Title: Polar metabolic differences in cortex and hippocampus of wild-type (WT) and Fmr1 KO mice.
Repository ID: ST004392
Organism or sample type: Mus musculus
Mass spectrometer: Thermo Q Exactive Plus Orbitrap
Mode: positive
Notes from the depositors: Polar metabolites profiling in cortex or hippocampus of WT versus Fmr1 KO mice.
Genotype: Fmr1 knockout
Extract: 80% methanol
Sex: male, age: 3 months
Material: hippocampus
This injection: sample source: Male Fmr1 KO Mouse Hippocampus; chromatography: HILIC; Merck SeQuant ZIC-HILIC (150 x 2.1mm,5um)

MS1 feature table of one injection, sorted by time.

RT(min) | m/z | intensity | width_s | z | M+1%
13.47 | 988.996 | 1.2e5 | 34 | - | -
13.47 | 122.076 | 8.8e4 | 26 | - | -
13.49 | 118.091 | 5.6e4 | 37 | - | -
13.54 | 160.076 | 3.1e5 | 83 | - | -
13.54 | 737.871 | 9.2e4 | 12 | - | -
13.54 | 989.759 | 8.3e4 | 16 | - | -
13.54 | 203.007 | 8.3e4 | 124 | - | -
13.54 | 256.263 | 4.7e4 | 10 | - | -
13.54 | 140.011 | 4.5e4 | 23 | - | -
13.56 | 177.102 | 5.3e4 | 15 | - | -
13.59 | 987.520 | 9.6e4 | 9 | - | -
13.59 | 756.946 | 7.3e4 | 13 | - | -
13.59 | 118.082 | 5.0e4 | 34 | - | -
13.61 | 102.055 | 4.8e4 | 28 | - | -
13.61 | 274.092 | 4.8e4 | 15 | - | -
13.61 | 177.958 | 4.1e4 | 25 | - | -
13.66 | 933.885 | 3.3e5 | 9 | - | -
13.66 | 668.015 | 1.2e5 | 23 | - | -
13.66 | 143.118 | 7.7e4 | 34 | - | -
13.66 | 934.996 | 6.7e4 | 15 | - | -
13.66 | 172.112 | 6.1e4 | 16 | - | -
13.66 | 159.075 | 5.1e4 | 15 | - | -
13.69 | 988.878 | 2.3e5 | 25 | - | -
13.69 | 840.448 | 8.1e4 | 23 | - | -
13.69 | 309.094 | 5.3e4 | 12 | - | -
13.71 | 115.095 | 5.3e4 | 47 | - | -
13.76 | 668.189 | 8.0e4 | 10 | - | -
13.76 | 113.071 | 5.8e4 | 34 | - | -
13.76 | 212.106 | 4.3e4 | 9 | - | -
13.78 | 118.083 | 4.4e4 | 25 | - | -
13.81 | 699.821 | 6.4e4 | 13 | - | -
13.81 | 738.072 | 6.3e4 | 29 | - | -
13.83 | 314.269 | 5.3e4 | 25 | - | -
13.83 | 240.142 | 4.4e4 | 16 | - | -
13.83 | 182.165 | 4.2e4 | 12 | - | -
13.88 | 251.200 | 5.2e4 | 10 | - | -
13.88 | 163.075 | 4.1e4 | 13 | - | -
13.90 | 988.938 | 1.3e5 | 28 | - | -
13.90 | 123.081 | 5.5e4 | 25 | - | -
13.93 | 933.166 | 1.0e5 | 9 | - | -
